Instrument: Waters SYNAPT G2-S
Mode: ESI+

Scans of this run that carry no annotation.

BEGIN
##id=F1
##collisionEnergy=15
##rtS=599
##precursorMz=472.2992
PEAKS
pk 196.981 24
pk 236.091 30
pk 248.830 25
pk 269.206 28
pk 283.968 30
pk 285.101 22
pk 305.341 24
pk 348.861 29
pk 372.969 42
pk 385.043 26
pk 403.169 26
pk 420.982 24
pk 426.254 28
pk 472.303 100
END

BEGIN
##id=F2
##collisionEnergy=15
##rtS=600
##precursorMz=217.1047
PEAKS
pk 120.082 69
pk 130.068 52
pk 136.101 42
pk 147.074 35
pk 158.071 71
pk 173.080 100
pk 178.120 31
pk 190.134 42
pk 193.079 73
pk 195.245 77
pk 205.213 41
pk 205.236 67
pk 209.816 73
END

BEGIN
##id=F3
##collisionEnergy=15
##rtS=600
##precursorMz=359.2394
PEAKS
pk 185.056 7
pk 199.827 6
pk 209.755 5
pk 229.959 4
pk 232.130 4
pk 243.927 5
pk 253.016 7
pk 281.804 4
pk 299.129 3
pk 325.714 5
pk 359.239 100
END

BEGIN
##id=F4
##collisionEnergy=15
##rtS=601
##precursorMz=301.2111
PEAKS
pk 119.074 80
pk 161.081 100
END

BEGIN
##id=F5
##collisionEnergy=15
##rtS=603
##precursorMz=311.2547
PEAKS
pk 115.855 49
pk 122.993 51
pk 143.101 60
pk 181.946 42
pk 182.799 44
pk 230.750 42
pk 252.210 74
pk 260.757 100
pk 263.764 54
pk 264.981 46
pk 266.772 75
pk 278.157 65
pk 290.157 60
pk 292.161 61
END

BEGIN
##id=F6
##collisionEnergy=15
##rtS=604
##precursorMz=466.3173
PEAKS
pk 154.119 21
pk 184.891 23
pk 216.031 38
pk 227.026 19
pk 262.862 19
pk 266.713 23
pk 301.057 31
pk 343.134 19
pk 386.047 27
pk 390.263 23
pk 449.698 19
pk 466.323 100
END

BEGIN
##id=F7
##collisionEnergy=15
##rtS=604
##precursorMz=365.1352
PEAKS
pk 109.078 46
pk 147.004 46
pk 168.984 54
pk 188.132 38
pk 201.076 77
pk 225.147 44
pk 232.984 53
pk 268.175 44
pk 289.301 67
pk 299.890 36
pk 301.210 38
pk 321.182 41
pk 322.310 49
pk 326.968 100
END

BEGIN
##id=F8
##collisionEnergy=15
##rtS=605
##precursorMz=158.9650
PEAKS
pk 121.076 100
pk 156.085 52
END

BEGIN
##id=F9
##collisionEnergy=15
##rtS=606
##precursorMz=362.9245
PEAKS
pk 134.836 66
pk 145.062 54
pk 184.889 54
pk 190.088 52
pk 215.758 65
pk 217.147 51
pk 265.925 65
pk 284.939 51
pk 303.676 54
pk 313.684 60
pk 314.011 52
pk 330.150 54
pk 347.378 100
pk 348.075 57
END

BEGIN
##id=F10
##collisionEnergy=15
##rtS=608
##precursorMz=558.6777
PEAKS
pk 106.949 58
pk 158.963 37
pk 191.064 39
pk 215.093 100
pk 218.918 26
pk 219.062 30
pk 240.920 33
pk 289.171 35
pk 327.825 28
pk 367.793 28
pk 379.173 28
pk 425.127 54
pk 491.141 77
pk 558.679 46
END

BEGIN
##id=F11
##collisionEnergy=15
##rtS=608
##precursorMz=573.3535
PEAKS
pk 128.973 73
pk 165.016 54
pk 176.066 33
pk 184.891 50
pk 218.952 71
pk 234.954 33
pk 252.877 44
pk 257.931 65
pk 301.211 79
pk 322.872 40
pk 323.944 77
pk 394.849 100
pk 522.912 88
pk 539.931 33
END

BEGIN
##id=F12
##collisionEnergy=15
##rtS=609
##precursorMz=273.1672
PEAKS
pk 196.114 9
pk 198.106 13
pk 214.094 7
pk 215.097 20
pk 229.175 6
pk 233.092 18
pk 233.117 7
pk 243.101 16
pk 273.168 100
END

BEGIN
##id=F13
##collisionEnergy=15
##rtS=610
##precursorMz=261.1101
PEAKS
pk 131.087 54
pk 134.071 35
pk 165.930 62
pk 200.864 42
pk 204.112 71
pk 205.097 46
pk 216.081 31
pk 217.132 42
pk 232.171 38
pk 243.997 100
END

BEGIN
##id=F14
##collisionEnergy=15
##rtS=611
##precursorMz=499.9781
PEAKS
pk 107.849 52
pk 183.052 29
pk 202.907 31
pk 257.962 53
pk 350.840 31
pk 354.235 34
pk 408.195 32
pk 409.832 34
pk 412.819 35
pk 435.257 41
pk 485.038 53
pk 496.400 31
pk 499.971 38
pk 499.978 100
END

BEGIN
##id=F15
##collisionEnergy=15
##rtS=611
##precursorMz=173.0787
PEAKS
pk 104.050 41
pk 108.070 34
pk 111.100 34
pk 117.056 100
pk 118.064 41
pk 144.081 45
pk 145.077 43
pk 145.087 48
pk 146.073 26
pk 151.033 26
pk 158.095 59
pk 159.100 54
pk 159.107 41
END

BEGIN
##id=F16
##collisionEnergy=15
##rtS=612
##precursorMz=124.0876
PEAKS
pk 108.070 27
pk 124.088 100
END

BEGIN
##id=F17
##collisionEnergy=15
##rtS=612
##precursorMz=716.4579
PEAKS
pk 316.977 7
pk 327.155 8
pk 368.231 7
pk 373.235 8
pk 402.340 11
pk 415.243 7
pk 533.251 9
pk 540.606 7
pk 585.243 7
pk 604.293 9
pk 605.174 8
pk 672.429 7
pk 706.748 7
pk 716.459 100
END

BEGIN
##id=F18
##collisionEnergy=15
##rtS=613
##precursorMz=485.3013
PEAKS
pk 133.055 56
pk 152.876 37
pk 199.175 48
pk 203.139 71
pk 216.927 71
pk 270.030 34
pk 344.908 46
pk 362.377 66
pk 389.198 49
pk 402.275 73
pk 421.658 59
pk 422.718 61
pk 443.291 46
pk 477.203 100
END

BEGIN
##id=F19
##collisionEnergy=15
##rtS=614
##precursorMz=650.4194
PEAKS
pk 174.818 1
pk 237.814 1
pk 267.108 1
pk 298.863 1
pk 301.850 1
pk 370.907 1
pk 375.433 1
pk 447.956 1
pk 466.035 1
pk 467.481 2
pk 496.930 2
pk 532.512 1
pk 564.839 1
pk 650.419 100
END

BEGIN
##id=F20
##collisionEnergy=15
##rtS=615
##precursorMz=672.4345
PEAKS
pk 280.003 38
pk 401.899 31
pk 491.837 36
pk 536.301 39
pk 559.737 40
pk 564.512 36
pk 569.105 46
pk 605.927 61
pk 606.398 39
pk 615.390 32
pk 629.818 31
pk 650.916 39
pk 655.272 32
pk 672.436 100
END

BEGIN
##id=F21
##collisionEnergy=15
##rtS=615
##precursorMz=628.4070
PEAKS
pk 396.900 1
pk 449.173 1
pk 485.532 1
pk 499.872 1
pk 534.312 1
pk 546.740 1
pk 564.857 2
pk 569.317 1
pk 590.664 1
pk 593.015 1
pk 602.588 1
pk 612.359 1
pk 626.876 1
pk 628.407 100
END

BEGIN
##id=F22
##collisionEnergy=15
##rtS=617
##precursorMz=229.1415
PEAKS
pk 130.066 44
pk 132.082 75
pk 146.084 58
pk 154.082 56
pk 159.096 94
pk 175.125 56
pk 187.090 58
pk 188.114 50
pk 199.113 100
pk 201.138 46
pk 229.141 50
END

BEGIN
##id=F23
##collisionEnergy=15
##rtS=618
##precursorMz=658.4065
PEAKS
pk 184.889 48
pk 218.919 17
pk 245.888 22
pk 248.996 24
pk 252.878 17
pk 344.840 22
pk 388.849 23
pk 456.843 30
pk 535.074 17
pk 549.940 26
pk 562.369 100
pk 640.892 28
END

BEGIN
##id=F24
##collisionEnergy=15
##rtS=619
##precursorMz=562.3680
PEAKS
pk 139.988 2
pk 206.140 3
pk 251.756 3
pk 285.995 2
pk 354.327 3
pk 388.841 3
pk 405.320 3
pk 417.897 3
pk 426.072 2
pk 429.677 3
pk 468.497 3
pk 469.229 3
pk 488.456 3
pk 562.365 100
END

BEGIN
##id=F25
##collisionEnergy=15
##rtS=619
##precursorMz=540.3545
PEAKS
pk 113.091 1
pk 135.002 1
pk 227.124 1
pk 262.976 1
pk 287.145 1
pk 389.385 1
pk 391.258 2
pk 406.159 2
pk 413.248 1
pk 433.265 2
pk 467.784 1
pk 523.045 1
pk 531.553 1
pk 540.355 100
END

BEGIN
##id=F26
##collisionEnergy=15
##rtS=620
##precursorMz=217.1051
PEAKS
pk 149.083 55
pk 161.111 43
pk 174.121 36
pk 175.140 93
pk 189.051 40
pk 204.085 68
pk 217.105 100
END

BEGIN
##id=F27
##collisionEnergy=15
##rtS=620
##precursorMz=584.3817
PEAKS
pk 120.990 46
pk 178.992 63
pk 240.859 54
pk 252.870 65
pk 279.940 100
pk 286.849 69
pk 298.248 57
pk 366.859 56
pk 384.066 43
pk 464.800 52
pk 498.841 48
pk 518.344 52
pk 553.350 44
pk 584.383 76
END

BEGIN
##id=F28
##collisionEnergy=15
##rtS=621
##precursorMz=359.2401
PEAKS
pk 117.882 6
pk 145.021 4
pk 158.966 5
pk 174.105 3
pk 282.116 3
pk 325.309 3
pk 338.912 8
pk 359.238 100
END

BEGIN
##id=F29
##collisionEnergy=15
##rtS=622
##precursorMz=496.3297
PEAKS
pk 213.012 8
pk 219.808 13
pk 247.139 11
pk 258.263 8
pk 310.785 9
pk 392.484 8
pk 414.442 7
pk 437.511 8
pk 442.192 8
pk 444.896 8
pk 451.293 8
pk 475.241 11
pk 496.323 71
pk 496.332 100
END

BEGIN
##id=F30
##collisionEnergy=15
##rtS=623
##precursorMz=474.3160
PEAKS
pk 120.859 4
pk 139.072 3
pk 158.027 7
pk 300.156 5
pk 337.822 4
pk 342.794 5
pk 348.213 3
pk 368.412 4
pk 383.957 3
pk 384.808 5
pk 417.173 5
pk 428.878 4
pk 466.776 4
pk 474.315 100
END

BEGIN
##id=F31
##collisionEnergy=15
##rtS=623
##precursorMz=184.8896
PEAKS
pk 110.945 100
pk 144.084 29
pk 156.080 30
END

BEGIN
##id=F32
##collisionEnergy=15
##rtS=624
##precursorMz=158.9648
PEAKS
pk 141.045 60
pk 144.077 100
pk 146.087 77
END

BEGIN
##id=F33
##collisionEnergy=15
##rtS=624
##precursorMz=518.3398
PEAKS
pk 240.920 16
pk 284.194 14
pk 320.823 100
pk 325.394 25
pk 348.861 31
pk 363.153 19
pk 450.961 33
pk 458.113 14
END

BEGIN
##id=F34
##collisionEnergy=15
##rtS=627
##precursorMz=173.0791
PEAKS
pk 105.007 58
pk 110.083 79
pk 120.083 53
pk 122.071 47
pk 132.082 65
pk 136.021 53
pk 136.146 63
pk 141.139 44
pk 153.988 100
pk 157.101 37
pk 158.086 56
pk 158.096 74
pk 161.095 37
pk 171.091 56
END

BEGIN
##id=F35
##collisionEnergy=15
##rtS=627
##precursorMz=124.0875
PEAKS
pk 124.088 100
END

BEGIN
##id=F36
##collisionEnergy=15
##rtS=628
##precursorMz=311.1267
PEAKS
pk 144.937 57
pk 207.146 67
pk 230.141 100
pk 252.950 76
pk 302.692 70
END

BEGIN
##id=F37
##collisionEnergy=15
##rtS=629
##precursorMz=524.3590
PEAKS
pk 140.069 7
pk 141.923 6
pk 184.894 10
pk 252.878 7
pk 255.861 7
pk 284.854 6
pk 377.866 8
pk 392.422 12
pk 436.232 6
pk 445.950 6
pk 448.724 7
pk 459.182 17
pk 508.489 8
pk 524.360 100
END

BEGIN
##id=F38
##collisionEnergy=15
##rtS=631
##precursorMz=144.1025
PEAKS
pk 101.001 100
pk 106.858 74
pk 117.060 71
pk 121.042 46
pk 144.102 66
END

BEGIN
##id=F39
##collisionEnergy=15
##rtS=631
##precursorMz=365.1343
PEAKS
pk 184.888 46
pk 189.054 46
pk 240.922 69
pk 244.891 31
pk 266.098 73
pk 311.122 35
pk 325.003 42
pk 340.302 46
pk 365.139 100
END

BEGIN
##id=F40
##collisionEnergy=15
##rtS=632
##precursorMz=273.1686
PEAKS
pk 121.032 24
pk 129.067 39
pk 144.085 30
pk 159.054 47
pk 164.102 45
pk 165.070 39
pk 175.102 22
pk 199.088 33
pk 262.096 32
pk 273.171 100
END

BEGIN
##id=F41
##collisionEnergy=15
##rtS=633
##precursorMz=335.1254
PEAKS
pk 187.095 55
pk 227.168 48
pk 233.228 52
pk 251.121 55
pk 275.090 100
pk 278.187 65
pk 282.138 79
pk 303.353 52
END

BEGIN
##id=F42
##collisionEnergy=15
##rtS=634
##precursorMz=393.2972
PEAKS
pk 122.946 7
pk 144.074 7
pk 145.076 12
pk 157.883 7
pk 185.210 5
pk 185.964 6
pk 212.090 7
pk 278.034 6
pk 278.086 7
pk 341.814 6
pk 362.389 6
pk 366.002 7
pk 388.399 7
pk 393.296 100
END

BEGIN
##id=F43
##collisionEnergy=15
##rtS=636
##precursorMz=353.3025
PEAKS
pk 133.090 67
pk 184.891 63
pk 217.082 53
pk 250.178 33
pk 267.063 41
pk 272.152 55
pk 311.121 100
pk 312.125 31
pk 314.040 39
pk 314.931 29
pk 336.137 43
END

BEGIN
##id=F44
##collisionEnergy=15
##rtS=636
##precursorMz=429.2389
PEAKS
pk 156.845 41
pk 158.961 47
pk 158.965 100
pk 161.020 75
pk 311.290 36
pk 326.966 82
pk 375.213 36
END

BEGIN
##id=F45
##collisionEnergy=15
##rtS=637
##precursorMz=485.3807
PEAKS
pk 158.965 51
pk 176.069 37
pk 178.969 34
pk 216.841 28
pk 224.030 22
pk 287.197 32
pk 351.144 22
pk 352.155 28
pk 431.249 54
pk 452.167 22
pk 473.254 24
pk 485.378 100
END

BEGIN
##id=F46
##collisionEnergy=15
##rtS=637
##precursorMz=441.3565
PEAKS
pk 109.853 100
pk 222.912 31
pk 241.044 27
pk 305.173 50
pk 325.130 27
pk 383.197 48
pk 383.829 85
pk 441.353 35
END

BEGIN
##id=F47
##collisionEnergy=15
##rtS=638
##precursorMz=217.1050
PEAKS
pk 108.853 48
pk 119.906 51
pk 125.113 49
pk 133.131 80
pk 134.961 53
pk 136.820 64
pk 138.940 69
pk 142.962 78
pk 147.957 100
pk 161.118 42
pk 163.032 69
pk 164.035 60
pk 186.091 58
pk 194.061 67
END

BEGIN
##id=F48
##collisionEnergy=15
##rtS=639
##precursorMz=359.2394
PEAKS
pk 117.103 8
pk 186.079 12
pk 187.877 14
pk 210.126 8
pk 214.155 12
pk 224.025 10
pk 243.986 8
pk 278.096 10
pk 306.116 10
pk 310.369 11
pk 325.204 8
pk 332.171 12
pk 336.068 8
pk 359.237 100
END

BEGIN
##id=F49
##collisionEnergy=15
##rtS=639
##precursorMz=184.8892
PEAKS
pk 144.605 43
pk 154.066 57
pk 157.090 45
pk 170.101 100
END

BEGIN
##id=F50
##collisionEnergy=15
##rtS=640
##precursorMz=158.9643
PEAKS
pk 115.058 19
pk 121.084 23
pk 130.062 37
pk 147.093 19
pk 157.087 100
END

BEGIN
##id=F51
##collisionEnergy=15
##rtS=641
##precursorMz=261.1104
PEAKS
pk 133.069 92
pk 161.108 50
pk 162.113 100
pk 176.110 55
pk 199.113 67
pk 203.102 75
pk 204.066 60
pk 222.117 40
pk 244.113 70
pk 253.151 45
END

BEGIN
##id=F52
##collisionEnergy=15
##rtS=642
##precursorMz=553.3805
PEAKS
pk 135.070 10
pk 160.069 9
pk 183.936 14
pk 254.925 13
pk 288.764 9
pk 306.141 13
pk 325.158 11
pk 368.970 17
pk 438.048 9
pk 446.698 10
pk 455.374 12
pk 504.826 12
pk 522.991 9
pk 553.380 100
END

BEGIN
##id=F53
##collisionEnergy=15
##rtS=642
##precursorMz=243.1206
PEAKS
pk 130.065 53
pk 132.081 64
pk 139.915 30
pk 146.085 51
pk 156.093 30
pk 161.106 43
pk 179.187 62
pk 186.069 100
pk 187.123 32
pk 209.044 62
pk 212.899 51
pk 226.084 40
pk 228.894 36
pk 232.993 40
END

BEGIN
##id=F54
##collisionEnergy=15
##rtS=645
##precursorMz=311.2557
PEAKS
pk 156.077 48
pk 162.131 100
pk 239.139 33
END

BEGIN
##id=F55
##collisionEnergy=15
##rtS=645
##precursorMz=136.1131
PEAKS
pk 109.040 100
pk 122.080 45
pk 123.067 82
pk 134.011 61
END

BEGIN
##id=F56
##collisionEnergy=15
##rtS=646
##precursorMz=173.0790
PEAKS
pk 101.088 65
pk 123.957 100
pk 133.038 77
pk 135.943 44
pk 148.090 35
pk 156.081 77
pk 158.016 35
pk 158.100 37
pk 159.091 44
pk 161.092 53
pk 173.078 81
END

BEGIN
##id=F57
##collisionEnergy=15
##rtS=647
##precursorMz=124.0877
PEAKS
pk 122.084 31
pk 124.084 19
pk 124.088 100
END

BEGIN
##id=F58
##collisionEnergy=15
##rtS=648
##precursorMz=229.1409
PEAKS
pk 144.077 90
pk 148.087 71
pk 148.112 31
pk 149.108 35
pk 151.035 58
pk 158.061 38
pk 163.096 50
pk 169.046 75
pk 170.095 73
pk 174.097 100
pk 184.079 48
pk 188.069 81
pk 197.120 79
pk 229.139 48
END

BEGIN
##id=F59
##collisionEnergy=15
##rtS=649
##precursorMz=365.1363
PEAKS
pk 124.028 61
pk 199.073 56
pk 232.944 72
pk 253.045 53
pk 269.136 100
pk 289.174 59
pk 309.239 66
pk 321.394 69
pk 365.140 47
END

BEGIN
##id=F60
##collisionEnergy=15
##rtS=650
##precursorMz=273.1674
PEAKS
pk 108.067 27
pk 156.092 45
pk 183.137 23
pk 187.104 73
pk 200.103 31
pk 211.955 42
pk 230.101 45
pk 273.168 100
END

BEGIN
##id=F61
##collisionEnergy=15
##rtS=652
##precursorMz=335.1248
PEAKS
pk 100.052 42
pk 109.076 75
pk 178.041 53
pk 184.888 53
pk 200.002 42
pk 264.083 100
pk 270.046 53
END

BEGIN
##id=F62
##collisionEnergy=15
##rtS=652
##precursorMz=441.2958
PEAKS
pk 117.893 84
pk 138.820 76
pk 224.123 44
pk 231.058 33
pk 233.974 100
pk 242.939 47
pk 243.103 47
pk 268.263 38
pk 385.301 31
pk 423.221 53
pk 441.292 66
pk 441.301 95
END

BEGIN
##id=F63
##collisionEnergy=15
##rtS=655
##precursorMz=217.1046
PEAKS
pk 103.914 49
pk 115.055 34
pk 131.068 58
pk 142.983 39
pk 156.911 31
pk 167.864 34
pk 174.867 51
pk 175.121 46
pk 177.053 58
pk 181.895 100
pk 183.087 88
pk 190.148 27
pk 200.870 31
pk 205.140 32
END

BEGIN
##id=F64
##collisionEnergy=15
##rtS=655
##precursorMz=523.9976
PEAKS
pk 189.126 21
pk 244.841 38
pk 303.980 23
pk 348.423 37
pk 354.959 26
pk 377.093 27
pk 378.087 21
pk 389.374 25
pk 438.753 24
pk 442.844 26
pk 478.243 29
pk 483.520 25
pk 515.819 22
pk 524.001 100
END

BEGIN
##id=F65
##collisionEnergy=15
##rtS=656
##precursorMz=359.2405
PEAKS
pk 138.184 14
pk 148.115 13
pk 216.920 9
pk 227.002 7
pk 254.720 5
pk 262.032 17
pk 280.094 9
pk 293.187 8
pk 313.198 17
pk 359.238 100
END

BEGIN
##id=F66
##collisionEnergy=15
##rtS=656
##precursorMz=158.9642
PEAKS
pk 115.056 100
pk 146.094 77
END

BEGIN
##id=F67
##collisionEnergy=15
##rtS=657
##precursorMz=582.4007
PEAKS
pk 207.026 7
pk 224.908 15
pk 306.225 6
pk 344.321 7
pk 402.073 6
pk 429.797 10
pk 472.203 6
pk 515.129 6
pk 518.437 9
pk 527.039 6
pk 536.251 7
pk 551.838 7
pk 563.821 8
pk 582.399 100
END

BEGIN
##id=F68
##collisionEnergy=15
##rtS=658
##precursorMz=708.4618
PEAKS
pk 130.114 5
pk 246.754 4
pk 276.009 6
pk 297.138 6
pk 317.064 5
pk 322.995 5
pk 359.025 5
pk 429.395 4
pk 491.323 5
pk 515.541 8
pk 587.536 6
pk 625.401 5
pk 633.962 5
pk 708.459 100
END

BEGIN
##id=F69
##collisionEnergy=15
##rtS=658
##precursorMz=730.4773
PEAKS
pk 277.238 28
pk 354.312 32
pk 365.377 27
pk 391.734 29
pk 440.924 39
pk 442.468 26
pk 474.696 34
pk 556.138 33
pk 583.351 33
pk 601.035 28
pk 614.116 33
pk 654.284 33
pk 662.748 28
pk 730.475 100
END

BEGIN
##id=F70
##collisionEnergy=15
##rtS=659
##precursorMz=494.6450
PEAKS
pk 158.019 60
pk 200.859 42
pk 224.028 85
pk 230.861 90
pk 266.727 83
pk 277.138 44
pk 293.176 71
pk 365.289 48
pk 378.770 58
pk 380.195 42
pk 427.089 79
pk 445.826 100
pk 450.676 90
pk 452.459 60
END

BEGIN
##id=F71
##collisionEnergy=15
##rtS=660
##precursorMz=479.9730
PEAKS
pk 137.971 36
pk 146.925 62
pk 275.090 64
pk 294.143 38
pk 384.358 59
pk 401.809 51
pk 413.334 54
pk 439.284 100
pk 441.298 97
pk 442.307 72
pk 452.009 44
END

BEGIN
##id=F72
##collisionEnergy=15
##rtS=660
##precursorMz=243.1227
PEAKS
pk 124.087 100
pk 143.072 96
pk 144.083 95
pk 156.071 62
pk 162.106 96
pk 172.109 62
pk 174.099 62
pk 184.888 100
pk 227.091 100
END

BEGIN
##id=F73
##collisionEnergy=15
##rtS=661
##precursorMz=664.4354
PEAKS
pk 112.084 7
pk 175.938 7
pk 231.112 7
pk 302.729 9
pk 341.934 7
pk 386.348 7
pk 398.383 6
pk 428.829 6
pk 507.602 6
pk 550.698 6
pk 598.814 8
pk 637.662 6
pk 657.997 6
pk 664.439 100
END

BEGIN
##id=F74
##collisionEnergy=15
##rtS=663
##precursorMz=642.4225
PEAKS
pk 106.951 4
pk 150.978 12
pk 191.033 6
pk 216.841 5
pk 218.080 4
pk 232.015 25
pk 262.863 5
pk 361.188 10
pk 389.089 6
pk 449.191 8
pk 450.417 5
pk 563.126 5
pk 579.305 5
pk 642.420 100
END

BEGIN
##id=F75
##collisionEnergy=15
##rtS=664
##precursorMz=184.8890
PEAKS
pk 138.102 69
pk 170.102 100
pk 171.093 47
pk 172.091 53
pk 173.112 47
END

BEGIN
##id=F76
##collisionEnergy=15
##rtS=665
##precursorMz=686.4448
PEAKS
pk 175.101 82
pk 208.170 49
pk 220.886 67
pk 232.897 56
pk 242.109 72
pk 258.818 72
pk 411.803 46
pk 416.937 59
pk 482.787 59
pk 493.124 44
pk 544.492 44
pk 592.819 67
pk 644.463 100
pk 659.515 67
END

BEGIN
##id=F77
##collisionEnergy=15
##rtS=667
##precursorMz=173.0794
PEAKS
pk 122.099 88
pk 133.062 69
pk 136.843 100
pk 145.073 88
pk 146.098 62
pk 151.082 100
pk 157.092 96
END

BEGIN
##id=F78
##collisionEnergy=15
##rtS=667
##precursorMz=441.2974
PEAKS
pk 184.891 37
pk 269.002 28
pk 294.692 45
pk 297.022 35
pk 301.323 40
pk 308.847 40
pk 315.157 100
pk 320.178 29
pk 342.777 32
pk 385.997 34
pk 387.315 40
pk 414.104 32
pk 421.205 28
pk 428.437 80
END

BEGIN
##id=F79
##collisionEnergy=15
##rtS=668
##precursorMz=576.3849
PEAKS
pk 155.846 34
pk 184.894 26
pk 328.845 31
pk 382.866 15
pk 391.789 38
pk 514.363 16
pk 537.134 39
pk 546.055 16
pk 568.436 16
pk 576.384 100
END

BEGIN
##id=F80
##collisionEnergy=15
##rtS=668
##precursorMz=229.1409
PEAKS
pk 117.057 89
pk 131.074 59
pk 132.084 33
pk 142.067 59
pk 164.124 41
pk 174.126 100
pk 184.874 85
END

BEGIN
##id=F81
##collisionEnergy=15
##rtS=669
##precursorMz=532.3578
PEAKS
pk 158.027 31
pk 175.959 19
pk 224.048 30
pk 240.038 19
pk 283.271 25
pk 341.087 22
pk 347.955 26
pk 367.763 19
pk 376.973 31
pk 391.878 28
pk 480.474 21
pk 502.867 20
pk 530.542 29
pk 532.355 100
END

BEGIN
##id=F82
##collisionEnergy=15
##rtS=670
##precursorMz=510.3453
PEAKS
pk 134.112 14
pk 137.823 14
pk 209.192 13
pk 228.200 14
pk 244.889 13
pk 378.379 22
pk 385.872 21
pk 407.457 13
pk 414.826 18
pk 416.964 16
pk 486.773 25
pk 498.520 12
pk 500.771 14
pk 510.342 100
END

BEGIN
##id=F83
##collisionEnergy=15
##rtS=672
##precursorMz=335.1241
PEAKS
pk 295.081 88
pk 319.363 100
END

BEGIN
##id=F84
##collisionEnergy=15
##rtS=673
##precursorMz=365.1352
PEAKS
pk 161.018 42
pk 179.037 100
pk 198.130 49
pk 222.102 50
pk 222.909 50
pk 237.104 89
pk 244.191 58
pk 338.135 47
END

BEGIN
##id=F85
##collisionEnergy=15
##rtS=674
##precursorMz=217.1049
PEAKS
pk 109.022 49
pk 115.143 56
pk 121.978 54
pk 124.084 49
pk 136.971 100
pk 138.875 51
pk 143.075 71
pk 144.981 90
pk 158.098 63
pk 160.108 71
pk 163.140 61
pk 187.881 66
pk 196.834 59
pk 207.023 63
END

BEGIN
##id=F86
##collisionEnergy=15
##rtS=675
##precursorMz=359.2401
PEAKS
pk 124.089 6
pk 136.077 6
pk 137.005 5
pk 158.031 5
pk 273.883 6
pk 277.131 8
pk 292.754 5
pk 304.692 8
pk 313.090 5
pk 313.202 7
pk 324.284 8
pk 333.067 5
pk 336.327 7
pk 359.239 100
END

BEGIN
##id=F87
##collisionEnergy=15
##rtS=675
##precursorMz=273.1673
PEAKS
pk 105.884 35
pk 119.073 33
pk 132.079 46
pk 147.100 89
pk 163.087 100
pk 164.088 52
pk 176.142 78
pk 180.077 39
pk 182.098 72
pk 184.118 33
pk 215.158 35
pk 229.799 52
pk 257.136 37
END

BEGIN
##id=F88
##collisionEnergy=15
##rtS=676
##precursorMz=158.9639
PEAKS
pk 107.056 65
pk 120.045 99
pk 120.048 49
pk 120.065 71
pk 121.077 87
pk 142.063 52
pk 143.061 100
pk 143.074 96
pk 146.086 100
pk 150.127 48
END

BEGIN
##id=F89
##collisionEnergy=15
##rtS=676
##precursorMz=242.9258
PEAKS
pk 106.064 47
pk 124.087 100
pk 130.067 71
pk 146.072 44
pk 159.071 27
pk 162.093 38
pk 184.098 33
pk 185.157 29
END

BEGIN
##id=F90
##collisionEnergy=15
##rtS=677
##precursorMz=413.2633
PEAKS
pk 135.879 51
pk 141.043 47
pk 157.973 37
pk 169.007 49
pk 227.760 46
pk 244.090 55
pk 251.117 63
pk 254.889 82
pk 268.830 38
pk 270.048 61
pk 302.147 51
pk 363.688 38
pk 388.368 68
pk 413.264 100
END

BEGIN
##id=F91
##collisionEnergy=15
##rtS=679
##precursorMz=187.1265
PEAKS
pk 131.062 68
pk 132.065 100
pk 144.083 73
pk 147.097 76
pk 172.088 39
END
